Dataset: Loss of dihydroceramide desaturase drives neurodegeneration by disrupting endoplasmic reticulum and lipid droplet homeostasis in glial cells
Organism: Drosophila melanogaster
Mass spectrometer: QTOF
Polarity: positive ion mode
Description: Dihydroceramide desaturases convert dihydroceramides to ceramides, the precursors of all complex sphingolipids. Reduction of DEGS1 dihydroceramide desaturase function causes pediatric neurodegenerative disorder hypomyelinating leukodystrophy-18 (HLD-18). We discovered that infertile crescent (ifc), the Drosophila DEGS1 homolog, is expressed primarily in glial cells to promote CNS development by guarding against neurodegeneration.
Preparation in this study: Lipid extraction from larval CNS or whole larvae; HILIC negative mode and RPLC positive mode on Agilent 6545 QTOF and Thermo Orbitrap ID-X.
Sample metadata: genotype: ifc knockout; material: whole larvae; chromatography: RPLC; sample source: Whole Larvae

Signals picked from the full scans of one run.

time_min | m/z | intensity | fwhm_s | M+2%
23.97 | 866.816 | 3.2e3 | 10 | -
24.06 | 452.394 | 1.3e3 | 7 | -
24.08 | 906.847 | 4.8e3 | 7 | -
24.08 | 950.910 | 4.2e3 | 6 | 26
24.08 | 885.787 | 3.0e3 | 5 | -
24.09 | 964.926 | 5.1e3 | 6 | 30
24.09 | 290.269 | 1.3e3 | 40 | -
24.11 | 990.942 | 1.5e3 | 9 | -
24.12 | 932.863 | 2.0e3 | 10 | -
24.13 | 806.796 | 1.5e3 | 4 | -
24.14 | 123.089 | 2.2e3 | 12 | -
24.14 | 586.504 | 1.5e3 | 201 | -
24.17 | 94.040 | 1.3e3 | 11 | -
24.18 | 624.636 | 1.5e3 | 125 | -
24.18 | 239.150 | 1.3e3 | 4 | -
24.19 | 894.848 | 3.0e3 | 8 | -
24.20 | 172.206 | 1.3e3 | 3 | -
24.21 | 123.085 | 2.3e3 | 17 | -
24.21 | 493.408 | 1.4e3 | 137 | -
24.22 | 895.851 | 1.7e3 | 11 | -
24.22 | 138.128 | 1.2e3 | 21 | -
24.23 | 920.864 | 1.6e3 | 10 | -
24.24 | 614.484 | 1.4e3 | 43 | -
24.30 | 978.942 | 3.4e3 | 7 | 33
24.30 | 628.551 | 1.7e3 | 101 | -
24.31 | 992.958 | 6.1e3 | 5 | 27
24.31 | 913.819 | 3.0e3 | 5 | -
24.32 | 432.286 | 1.4e3 | 45 | -
24.32 | 276.196 | 1.3e3 | 86 | -
24.33 | 935.881 | 2.0e3 | 7 | -
24.33 | 960.894 | 1.6e3 | 11 | -
24.34 | 381.241 | 1.4e3 | 52 | -
24.35 | 934.879 | 2.2e3 | 7 | -
24.36 | 473.265 | 1.2e3 | 35 | -
24.38 | 834.827 | 1.6e3 | 5 | -
24.41 | 922.879 | 2.9e3 | 9 | -
24.41 | 369.352 | 2.1e3 | 11 | -
24.42 | 1006.972 | 1.4e3 | 12 | -
24.43 | 948.894 | 1.4e3 | 8 | -
24.43 | 432.288 | 1.3e3 | 10 | -
24.45 | 512.503 | 1.3e3 | 64 | -
24.46 | 370.260 | 1.4e3 | 16 | -
24.46 | 540.535 | 1.3e3 | 119 | -
24.46 | 290.269 | 1.3e3 | 19 | -
24.47 | 476.312 | 1.4e3 | 80 | -
24.49 | 446.312 | 1.5e3 | 28 | -
24.49 | 74.096 | 1.4e3 | 37 | -
24.50 | 476.309 | 1.3e3 | 7 | -
24.52 | 512.416 | 1.5e3 | 190 | -
24.52 | 395.257 | 1.4e3 | 82 | -
24.52 | 1020.988 | 1.4e3 | 10 | -
24.53 | 936.894 | 4.1e3 | 7 | 25
24.54 | 962.909 | 1.4e3 | 11 | -
24.54 | 228.203 | 1.3e3 | 18 | -
24.57 | 490.337 | 1.3e3 | 45 | -
24.58 | 950.910 | 2.2e3 | 8 | -
24.59 | 213.191 | 1.4e3 | 42 | -
24.60 | 862.858 | 2.7e3 | 5 | -
24.61 | 951.914 | 1.7e3 | 10 | -
24.63 | 274.156 | 1.4e3 | 131 | -
24.63 | 469.401 | 1.2e3 | 47 | -
24.66 | 283.173 | 1.3e3 | 3 | -
24.67 | 344.233 | 1.3e3 | 74 | -
24.68 | 460.326 | 1.2e3 | 38 | -
24.69 | 82.913 | 1.3e3 | 3 | -
24.72 | 964.926 | 2.4e3 | 7 | -
24.73 | 402.284 | 1.4e3 | 152 | -
24.74 | 432.283 | 1.2e3 | 6 | -
24.75 | 123.088 | 2.2e3 | 26 | -
24.75 | 92.012 | 1.4e3 | 22 | -
24.77 | 82.945 | 1.3e3 | 22 | -
24.78 | 290.269 | 1.6e3 | 94 | -
24.79 | 90.977 | 1.3e3 | 6 | -
24.82 | 890.889 | 4.1e3 | 6 | 29
24.88 | 93.037 | 1.4e3 | 33 | -
24.89 | 476.312 | 1.3e3 | 91 | -
24.91 | 388.263 | 1.9e3 | 136 | -
24.92 | 253.155 | 1.2e3 | 21 | -
24.93 | 432.287 | 1.4e3 | 41 | -
24.94 | 517.428 | 1.3e3 | 87 | -
24.95 | 992.957 | 1.5e3 | 6 | -
24.96 | 681.489 | 1.3e3 | 82 | -
25.00 | 415.213 | 1.2e3 | 42 | -
25.01 | 276.196 | 1.3e3 | 39 | -
25.04 | 123.088 | 2.5e3 | 28 | -
25.06 | 381.241 | 1.3e3 | 21 | -
25.06 | 92.012 | 1.3e3 | 9 | -
25.09 | 275.277 | 1.6e3 | 22 | -
25.09 | 74.096 | 1.2e3 | 15 | -
25.10 | 502.411 | 1.6e3 | 197 | -
25.10 | 420.317 | 1.5e3 | 6 | -
25.13 | 1020.989 | 1.5e3 | 6 | -
25.15 | 282.279 | 1.5e3 | 50 | -
25.16 | 572.487 | 1.8e3 | 130 | -
25.18 | 213.191 | 1.4e3 | 34 | -
25.18 | 258.279 | 1.3e3 | 81 | -
25.20 | 448.329 | 1.2e3 | 20 | -
25.21 | 460.327 | 1.3e3 | 23 | -
25.21 | 59.060 | 1.9e3 | 93 | -
25.25 | 556.442 | 1.3e3 | 133 | -
25.26 | 97.064 | 1.3e3 | 3 | -
25.29 | 158.190 | 1.4e3 | 8 | -
25.30 | 276.196 | 1.5e3 | 33 | -
25.34 | 416.300 | 1.2e3 | 10 | -
25.37 | 624.636 | 1.2e3 | 82 | -
25.43 | 74.096 | 1.3e3 | 9 | -
25.46 | 344.236 | 1.3e3 | 6 | -
25.50 | 469.401 | 1.3e3 | 36 | -
25.51 | 96.068 | 1.3e3 | 26 | -
25.52 | 344.233 | 1.4e3 | 10 | -
25.54 | 123.090 | 2.1e3 | 5 | -
25.54 | 92.012 | 1.4e3 | 23 | -
25.56 | 84.960 | 1.8e3 | 119 | -
25.59 | 302.305 | 1.6e3 | 108 | -
25.60 | 395.257 | 1.5e3 | 88 | -
25.61 | 93.037 | 1.3e3 | 10 | -
25.64 | 274.156 | 1.3e3 | 20 | -
25.70 | 388.261 | 1.3e3 | 22 | -
25.74 | 432.283 | 1.5e3 | 4 | -
25.80 | 93.037 | 1.5e3 | 17 | -
25.85 | 123.088 | 2.7e3 | 50 | -
25.89 | 230.064 | 1.3e3 | 41 | -
25.89 | 370.261 | 1.2e3 | 32 | -
25.91 | 96.068 | 1.3e3 | 15 | -
25.92 | 274.156 | 1.2e3 | 16 | -
25.95 | 85.910 | 1.8e3 | 37 | -
25.95 | 92.012 | 1.2e3 | 6 | -
26.08 | 138.128 | 1.6e3 | 98 | -
26.11 | 402.285 | 1.4e3 | 13 | -
26.13 | 282.279 | 1.3e3 | 25 | -
26.31 | 74.096 | 1.4e3 | 6 | -
26.32 | 201.103 | 1.4e3 | 24 | -
26.33 | 476.310 | 1.3e3 | 35 | -
26.34 | 135.003 | 1.4e3 | 11 | -
26.35 | 370.261 | 1.3e3 | 5 | -
26.43 | 376.269 | 1.3e3 | 3 | -
26.44 | 274.156 | 1.4e3 | 34 | -
26.48 | 415.212 | 1.3e3 | 21 | -
26.49 | 96.069 | 1.3e3 | 19 | -
26.57 | 283.174 | 1.3e3 | 5 | -
26.57 | 84.960 | 1.3e3 | 12 | -
26.66 | 96.922 | 1.3e3 | 2 | -
26.74 | 415.212 | 1.2e3 | 14 | -
26.79 | 158.964 | 1.3e3 | 3 | -
26.88 | 74.096 | 1.5e3 | 14 | -
26.93 | 257.075 | 1.4e3 | 11 | -
